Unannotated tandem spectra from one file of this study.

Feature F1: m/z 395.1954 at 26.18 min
mass:105.0668 | relInt:32.8 / mass:124.1080 | relInt:20.7 / mass:136.1090 | relInt:20.9 / mass:144.0736 | relInt:24.4 / mass:146.0623 | relInt:26.6 / mass:188.0718 | relInt:46.9 / mass:203.0759 | relInt:23.1 / mass:220.1095 | relInt:34.0 / mass:221.0995 | relInt:37.5 / mass:223.1239 | relInt:30.9 / mass:238.0801 | relInt:20.8 / mass:242.0077 | relInt:28.9 / mass:277.1223 | relInt:20.1 / mass:283.1471 | relInt:20.3 / mass:293.1210 | relInt:36.3 / mass:309.1573 | relInt:34.2 / mass:380.1536 | relInt:19.9 / mass:395.1915 | relInt:100.0

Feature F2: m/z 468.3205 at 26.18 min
mass:468.3207 | relInt:100.0

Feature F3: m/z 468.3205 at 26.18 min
mass:102.1282 | relInt:100.0 / mass:103.1342 | relInt:4.3 / mass:104.1343 | relInt:8.0 / mass:170.0982 | relInt:3.2 / mass:202.0823 | relInt:6.6 / mass:255.1044 | relInt:2.1 / mass:282.1359 | relInt:2.2 / mass:385.1779 | relInt:2.3 / mass:393.1725 | relInt:2.6 / mass:422.2268 | relInt:3.2 / mass:437.3105 | relInt:2.9

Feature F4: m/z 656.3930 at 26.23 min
mass:656.3934 | relInt:100.0

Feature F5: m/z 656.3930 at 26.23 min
mass:124.1101 | relInt:18.6 / mass:170.0643 | relInt:25.9 / mass:207.0978 | relInt:19.6 / mass:222.1242 | relInt:38.8 / mass:224.1320 | relInt:31.2 / mass:233.1149 | relInt:14.9 / mass:236.1434 | relInt:51.6 / mass:250.1518 | relInt:23.5 / mass:262.1584 | relInt:20.2 / mass:263.1499 | relInt:18.0 / mass:279.1812 | relInt:100.0 / mass:280.1871 | relInt:50.5 / mass:297.1318 | relInt:22.2 / mass:313.1284 | relInt:18.1 / mass:495.1518 | relInt:14.9 / mass:601.3478 | relInt:33.1 / mass:629.3882 | relInt:48.7 / mass:630.3882 | relInt:47.9

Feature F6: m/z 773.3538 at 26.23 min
mass:772.3505 | relInt:26.7 / mass:773.3528 | relInt:100.0

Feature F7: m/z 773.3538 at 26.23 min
mass:107.0691 | relInt:57.3 / mass:132.0774 | relInt:29.0 / mass:174.0842 | relInt:28.1 / mass:182.0598 | relInt:29.6 / mass:282.1268 | relInt:25.8 / mass:377.1731 | relInt:34.9 / mass:393.1313 | relInt:43.8 / mass:393.1743 | relInt:30.7 / mass:404.1827 | relInt:61.4 / mass:407.1830 | relInt:26.1 / mass:416.1855 | relInt:56.1 / mass:513.2947 | relInt:28.6 / mass:588.2554 | relInt:27.2 / mass:603.2548 | relInt:28.4 / mass:755.3470 | relInt:100.0 / mass:756.3474 | relInt:93.9 / mass:757.3528 | relInt:31.2 / mass:758.3419 | relInt:31.2

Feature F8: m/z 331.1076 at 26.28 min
mass:102.1283 | relInt:100.0 / mass:103.1313 | relInt:7.4 / mass:271.2628 | relInt:11.9 / mass:272.2660 | relInt:2.3 / mass:299.2940 | relInt:2.1 / mass:301.2845 | relInt:2.3 / mass:331.1077 | relInt:2.9

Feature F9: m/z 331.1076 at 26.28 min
mass:129.0528 | relInt:6.6 / mass:133.0267 | relInt:9.2 / mass:136.0480 | relInt:9.9 / mass:145.0840 | relInt:10.8 / mass:167.0494 | relInt:8.6 / mass:170.0957 | relInt:6.9 / mass:217.0743 | relInt:5.1 / mass:223.0051 | relInt:5.1 / mass:223.8991 | relInt:5.3 / mass:243.0759 | relInt:6.3 / mass:259.0802 | relInt:4.7 / mass:271.0079 | relInt:9.7 / mass:271.0844 | relInt:38.7 / mass:273.1362 | relInt:6.9 / mass:274.0617 | relInt:7.9 / mass:299.0823 | relInt:100.0 / mass:300.0875 | relInt:39.6 / mass:301.0898 | relInt:9.6

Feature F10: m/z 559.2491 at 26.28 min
mass:559.2487 | relInt:100.0

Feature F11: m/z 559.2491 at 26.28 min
mass:121.0992 | relInt:100.0 / mass:180.0963 | relInt:44.3 / mass:279.0938 | relInt:45.6 / mass:280.0952 | relInt:51.0 / mass:336.0898 | relInt:37.2 / mass:353.1678 | relInt:51.7 / mass:473.1689 | relInt:38.7 / mass:474.1718 | relInt:28.9 / mass:487.1925 | relInt:70.7 / mass:502.2081 | relInt:37.3 / mass:503.1890 | relInt:33.2 / mass:514.1763 | relInt:48.2 / mass:515.2062 | relInt:38.3 / mass:527.1758 | relInt:27.0 / mass:529.1901 | relInt:65.1 / mass:530.1992 | relInt:57.7 / mass:544.2097 | relInt:31.0 / mass:559.2438 | relInt:78.0

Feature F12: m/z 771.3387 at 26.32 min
mass:771.3383 | relInt:100.0
